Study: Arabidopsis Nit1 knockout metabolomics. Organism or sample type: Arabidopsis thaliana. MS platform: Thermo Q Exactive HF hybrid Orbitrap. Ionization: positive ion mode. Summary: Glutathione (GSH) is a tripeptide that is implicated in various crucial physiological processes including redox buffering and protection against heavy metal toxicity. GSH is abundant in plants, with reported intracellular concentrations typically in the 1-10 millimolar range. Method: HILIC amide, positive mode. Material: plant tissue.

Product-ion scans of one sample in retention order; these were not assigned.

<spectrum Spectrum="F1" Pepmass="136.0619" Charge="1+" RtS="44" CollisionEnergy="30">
<mz_values>103.9278 136.0619</mz_values>
<intensity_values>0.02 1.00</intensity_values>
</spectrum>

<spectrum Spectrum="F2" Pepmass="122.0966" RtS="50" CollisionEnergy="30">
<mz_values>79.0544 122.0966</mz_values>
<intensity_values>0.02 1.00</intensity_values>
</spectrum>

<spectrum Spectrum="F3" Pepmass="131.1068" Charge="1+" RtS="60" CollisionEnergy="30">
<mz_values>73.0649</mz_values>
<intensity_values>1.00</intensity_values>
</spectrum>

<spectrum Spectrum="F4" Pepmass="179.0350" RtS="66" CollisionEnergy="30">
<mz_values>55.0546 56.0580 71.9904 72.9937 114.0374 115.0410 119.0527 120.0563 179.0386</mz_values>
<intensity_values>0.11 0.13 0.14 0.05 0.37 1.00 0.06 0.15 0.05</intensity_values>
</spectrum>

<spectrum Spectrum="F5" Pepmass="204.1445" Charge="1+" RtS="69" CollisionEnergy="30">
<mz_values>51.0341 51.0371 116.1091 144.1040 204.1443</mz_values>
<intensity_values>0.01 0.01 0.01 0.14 1.00</intensity_values>
</spectrum>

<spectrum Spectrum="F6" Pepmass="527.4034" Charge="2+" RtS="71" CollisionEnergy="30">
<mz_values>73.0287 73.0648 85.1013 87.0443 89.0599 102.0680 117.0909 124.0812 133.0859 155.0995 177.1122 199.1258 218.0078 221.1388 243.1527 384.2368 842.2807</mz_values>
<intensity_values>0.06 0.04 0.14 0.12 1.00 0.09 0.05 0.04 0.66 0.06 0.28 0.05 0.07 0.11 0.04 0.05 0.03</intensity_values>
</spectrum>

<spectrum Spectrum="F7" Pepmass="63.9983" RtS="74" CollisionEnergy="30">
<mz_values>64.0101</mz_values>
<intensity_values>1.00</intensity_values>
</spectrum>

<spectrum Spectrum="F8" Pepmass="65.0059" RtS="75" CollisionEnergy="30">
<mz_values>51.6514 56.9134 59.9669 65.0058</mz_values>
<intensity_values>0.02 0.01 0.03 1.00</intensity_values>
</spectrum>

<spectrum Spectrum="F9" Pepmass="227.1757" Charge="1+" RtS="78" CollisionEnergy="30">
<mz_values>114.0915</mz_values>
<intensity_values>1.00</intensity_values>
</spectrum>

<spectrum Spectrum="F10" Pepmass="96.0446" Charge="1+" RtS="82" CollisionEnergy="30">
<mz_values>68.0497 96.0445</mz_values>
<intensity_values>0.03 1.00</intensity_values>
</spectrum>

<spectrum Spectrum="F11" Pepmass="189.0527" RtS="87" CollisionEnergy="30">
<mz_values>84.0808 92.0120 111.0273 147.0848 189.0529</mz_values>
<intensity_values>0.20 0.18 0.21 0.20 1.00</intensity_values>
</spectrum>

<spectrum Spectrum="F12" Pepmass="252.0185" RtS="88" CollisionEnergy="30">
<mz_values>84.0810 119.0528 160.0252 188.0201</mz_values>
<intensity_values>0.50 0.03 0.50 1.00</intensity_values>
</spectrum>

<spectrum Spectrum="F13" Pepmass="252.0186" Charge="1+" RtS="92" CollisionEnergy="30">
<mz_values>84.0809 119.0528 160.0251 188.0201 252.0186</mz_values>
<intensity_values>0.48 0.04 0.51 1.00 0.03</intensity_values>
</spectrum>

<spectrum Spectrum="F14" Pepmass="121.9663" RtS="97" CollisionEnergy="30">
<mz_values>62.9233 79.0545 99.8785</mz_values>
<intensity_values>0.53 1.00 0.61</intensity_values>
</spectrum>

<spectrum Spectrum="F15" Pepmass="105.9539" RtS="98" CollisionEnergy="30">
<mz_values>60.0447 64.9275</mz_values>
<intensity_values>0.03 1.00</intensity_values>
</spectrum>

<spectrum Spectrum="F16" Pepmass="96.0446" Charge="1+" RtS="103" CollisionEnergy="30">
<mz_values>78.0340 96.0445</mz_values>
<intensity_values>0.03 1.00</intensity_values>
</spectrum>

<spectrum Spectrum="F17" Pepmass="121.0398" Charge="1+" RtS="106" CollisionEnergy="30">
<mz_values>93.0449 121.0398</mz_values>
<intensity_values>0.42 1.00</intensity_values>
</spectrum>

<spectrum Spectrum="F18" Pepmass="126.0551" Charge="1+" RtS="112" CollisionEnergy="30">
<mz_values>108.0446 126.0551</mz_values>
<intensity_values>0.41 1.00</intensity_values>
</spectrum>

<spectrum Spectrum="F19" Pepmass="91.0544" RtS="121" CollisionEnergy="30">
<mz_values>65.0388 91.0544</mz_values>
<intensity_values>0.16 1.00</intensity_values>
</spectrum>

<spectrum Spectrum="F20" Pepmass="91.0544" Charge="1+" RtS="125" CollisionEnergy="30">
<mz_values>65.0388 91.0544</mz_values>
<intensity_values>0.15 1.00</intensity_values>
</spectrum>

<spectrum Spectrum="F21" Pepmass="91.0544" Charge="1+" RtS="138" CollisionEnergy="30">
<mz_values>65.0388 91.0543</mz_values>
<intensity_values>0.16 1.00</intensity_values>
</spectrum>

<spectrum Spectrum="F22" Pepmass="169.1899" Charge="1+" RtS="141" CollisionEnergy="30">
<mz_values>59.0494 101.0598 169.1898</mz_values>
<intensity_values>0.09 1.00 0.69</intensity_values>
</spectrum>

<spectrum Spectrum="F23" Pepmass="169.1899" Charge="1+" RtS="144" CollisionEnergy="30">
<mz_values>59.0495 101.0599 169.1899</mz_values>
<intensity_values>0.09 1.00 0.69</intensity_values>
</spectrum>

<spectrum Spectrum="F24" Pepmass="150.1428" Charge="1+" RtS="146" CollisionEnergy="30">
<mz_values>60.0810 91.0692 150.1427</mz_values>
<intensity_values>0.09 1.00 0.29</intensity_values>
</spectrum>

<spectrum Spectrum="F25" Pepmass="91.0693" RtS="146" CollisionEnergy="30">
<mz_values>65.0388 91.0692</mz_values>
<intensity_values>0.05 1.00</intensity_values>
</spectrum>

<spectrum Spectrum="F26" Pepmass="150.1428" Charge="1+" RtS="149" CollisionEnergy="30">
<mz_values>60.0811 91.0693 150.1428</mz_values>
<intensity_values>0.08 1.00 0.28</intensity_values>
</spectrum>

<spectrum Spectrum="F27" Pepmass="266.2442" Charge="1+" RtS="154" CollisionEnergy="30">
<mz_values>102.1278</mz_values>
<intensity_values>1.00</intensity_values>
</spectrum>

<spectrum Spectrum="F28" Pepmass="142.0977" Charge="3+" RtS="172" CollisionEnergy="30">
<mz_values>86.0601 97.0759 125.0711 142.0976</mz_values>
<intensity_values>0.41 0.09 1.00 0.71</intensity_values>
</spectrum>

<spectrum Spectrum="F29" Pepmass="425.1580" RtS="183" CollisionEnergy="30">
<mz_values>184.0733 215.0268 218.9787 284.6964 367.1394 425.1564</mz_values>
<intensity_values>0.02 0.02 0.01 0.01 0.01 1.00</intensity_values>
</spectrum>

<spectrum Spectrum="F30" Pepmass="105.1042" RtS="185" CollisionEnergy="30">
<mz_values>58.0654 59.0688 60.0811 61.0844</mz_values>
<intensity_values>0.06 0.08 0.68 1.00</intensity_values>
</spectrum>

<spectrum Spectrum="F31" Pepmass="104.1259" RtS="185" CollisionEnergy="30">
<mz_values>58.0655 60.0811</mz_values>
<intensity_values>0.08 1.00</intensity_values>
</spectrum>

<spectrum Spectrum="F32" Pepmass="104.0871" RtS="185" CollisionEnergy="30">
<mz_values>58.0655 60.0811</mz_values>
<intensity_values>0.08 1.00</intensity_values>
</spectrum>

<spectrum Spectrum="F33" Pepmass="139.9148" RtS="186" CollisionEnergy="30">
<mz_values>60.4839</mz_values>
<intensity_values>1.00</intensity_values>
</spectrum>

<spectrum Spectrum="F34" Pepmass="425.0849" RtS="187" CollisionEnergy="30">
<mz_values>184.0734 218.0402 281.1670 367.1389 425.0845</mz_values>
<intensity_values>0.37 0.31 0.07 0.56 1.00</intensity_values>
</spectrum>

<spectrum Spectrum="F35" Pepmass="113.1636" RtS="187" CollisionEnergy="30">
<mz_values>66.1155 69.1374 113.1635</mz_values>
<intensity_values>0.01 0.25 1.00</intensity_values>
</spectrum>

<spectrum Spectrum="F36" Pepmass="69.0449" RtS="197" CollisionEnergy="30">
<mz_values>69.0449</mz_values>
<intensity_values>1.00</intensity_values>
</spectrum>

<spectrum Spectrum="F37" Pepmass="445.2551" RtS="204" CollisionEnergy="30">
<mz_values>59.0607</mz_values>
<intensity_values>1.00</intensity_values>
</spectrum>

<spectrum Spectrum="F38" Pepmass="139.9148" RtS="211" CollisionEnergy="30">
<mz_values>94.0653 112.0755</mz_values>
<intensity_values>1.00 0.74</intensity_values>
</spectrum>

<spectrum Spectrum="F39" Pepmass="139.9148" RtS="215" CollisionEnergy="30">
<mz_values>94.0651 112.0757 125.0234 139.9142</mz_values>
<intensity_values>0.49 0.33 1.00 0.22</intensity_values>
</spectrum>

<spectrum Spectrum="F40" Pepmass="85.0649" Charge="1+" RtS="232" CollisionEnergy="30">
<mz_values>57.0533 85.0649</mz_values>
<intensity_values>0.02 1.00</intensity_values>
</spectrum>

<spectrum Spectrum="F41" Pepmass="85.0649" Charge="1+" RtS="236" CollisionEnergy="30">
<mz_values>57.0533 85.0649</mz_values>
<intensity_values>0.02 1.00</intensity_values>
</spectrum>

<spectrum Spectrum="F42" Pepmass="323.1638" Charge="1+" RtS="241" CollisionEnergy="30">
<mz_values>84.0809 164.0741 213.9068 323.1638</mz_values>
<intensity_values>1.00 0.56 0.03 0.42</intensity_values>
</spectrum>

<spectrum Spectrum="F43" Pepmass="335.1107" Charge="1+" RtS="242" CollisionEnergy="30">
<mz_values>335.1109</mz_values>
<intensity_values>1.00</intensity_values>
</spectrum>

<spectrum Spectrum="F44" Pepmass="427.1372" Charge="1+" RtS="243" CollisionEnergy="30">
<mz_values>201.8886 265.0837</mz_values>
<intensity_values>0.12 1.00</intensity_values>
</spectrum>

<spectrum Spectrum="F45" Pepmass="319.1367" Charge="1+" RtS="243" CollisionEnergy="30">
<mz_values>157.0840 319.1364</mz_values>
<intensity_values>0.02 1.00</intensity_values>
</spectrum>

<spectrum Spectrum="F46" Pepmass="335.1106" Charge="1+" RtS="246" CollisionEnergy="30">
<mz_values>335.1109</mz_values>
<intensity_values>1.00</intensity_values>
</spectrum>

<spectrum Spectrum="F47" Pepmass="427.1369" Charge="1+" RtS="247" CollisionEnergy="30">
<mz_values>165.1925 265.0837 265.1410 398.8978</mz_values>
<intensity_values>0.12 1.00 0.19 0.13</intensity_values>
</spectrum>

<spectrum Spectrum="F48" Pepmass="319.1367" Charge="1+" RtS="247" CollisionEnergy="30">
<mz_values>157.0838 319.1364</mz_values>
<intensity_values>0.02 1.00</intensity_values>
</spectrum>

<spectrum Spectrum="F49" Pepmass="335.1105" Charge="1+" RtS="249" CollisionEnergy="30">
<mz_values>335.1107</mz_values>
<intensity_values>1.00</intensity_values>
</spectrum>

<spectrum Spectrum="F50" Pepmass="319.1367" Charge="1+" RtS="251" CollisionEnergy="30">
<mz_values>157.0838 319.1364</mz_values>
<intensity_values>0.02 1.00</intensity_values>
</spectrum>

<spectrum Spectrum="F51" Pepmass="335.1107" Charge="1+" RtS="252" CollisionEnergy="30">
<mz_values>217.5569 335.1106</mz_values>
<intensity_values>0.01 1.00</intensity_values>
</spectrum>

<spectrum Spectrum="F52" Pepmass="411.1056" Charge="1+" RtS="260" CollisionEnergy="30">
<mz_values>88.9857 184.0735 291.2407 349.2741 411.1045</mz_values>
<intensity_values>0.02 0.04 0.02 0.02 1.00</intensity_values>
</spectrum>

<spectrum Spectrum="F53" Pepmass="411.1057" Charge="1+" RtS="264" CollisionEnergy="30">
<mz_values>111.9825 184.0738 249.1125 310.6814 411.1051</mz_values>
<intensity_values>0.01 0.04 0.01 0.01 1.00</intensity_values>
</spectrum>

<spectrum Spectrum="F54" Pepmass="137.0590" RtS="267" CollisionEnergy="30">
<mz_values>95.0432 120.0393</mz_values>
<intensity_values>0.35 1.00</intensity_values>
</spectrum>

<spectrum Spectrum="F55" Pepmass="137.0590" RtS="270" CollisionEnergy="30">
<mz_values>95.0435 120.0395</mz_values>
<intensity_values>0.56 1.00</intensity_values>
</spectrum>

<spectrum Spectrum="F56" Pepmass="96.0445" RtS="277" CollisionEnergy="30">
<mz_values>68.0497 96.0445</mz_values>
<intensity_values>0.02 1.00</intensity_values>
</spectrum>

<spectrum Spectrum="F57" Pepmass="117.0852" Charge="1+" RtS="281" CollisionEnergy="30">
<mz_values>71.0494 75.0632 89.0902 107.1008 117.0851</mz_values>
<intensity_values>0.02 0.01 0.09 0.02 1.00</intensity_values>
</spectrum>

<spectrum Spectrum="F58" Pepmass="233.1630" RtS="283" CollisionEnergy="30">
<mz_values>117.0851</mz_values>
<intensity_values>1.00</intensity_values>
</spectrum>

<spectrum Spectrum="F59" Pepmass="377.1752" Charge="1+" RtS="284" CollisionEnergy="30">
<mz_values>117.0851</mz_values>
<intensity_values>1.00</intensity_values>
</spectrum>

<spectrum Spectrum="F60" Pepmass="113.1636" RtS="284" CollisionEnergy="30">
<mz_values>113.0236 113.0348 113.0601 113.0709 113.1078</mz_values>
<intensity_values>0.70 1.00 0.22 0.36 0.93</intensity_values>
</spectrum>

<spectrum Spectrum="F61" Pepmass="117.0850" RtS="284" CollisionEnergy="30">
<mz_values>75.0633 89.0902 117.0851</mz_values>
<intensity_values>0.01 0.10 1.00</intensity_values>
</spectrum>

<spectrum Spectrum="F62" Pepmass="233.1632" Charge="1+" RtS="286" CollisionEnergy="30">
<mz_values>117.0851</mz_values>
<intensity_values>1.00</intensity_values>
</spectrum>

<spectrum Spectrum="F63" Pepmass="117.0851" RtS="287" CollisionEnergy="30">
<mz_values>89.0903 107.1012 117.0852</mz_values>
<intensity_values>0.10 0.01 1.00</intensity_values>
</spectrum>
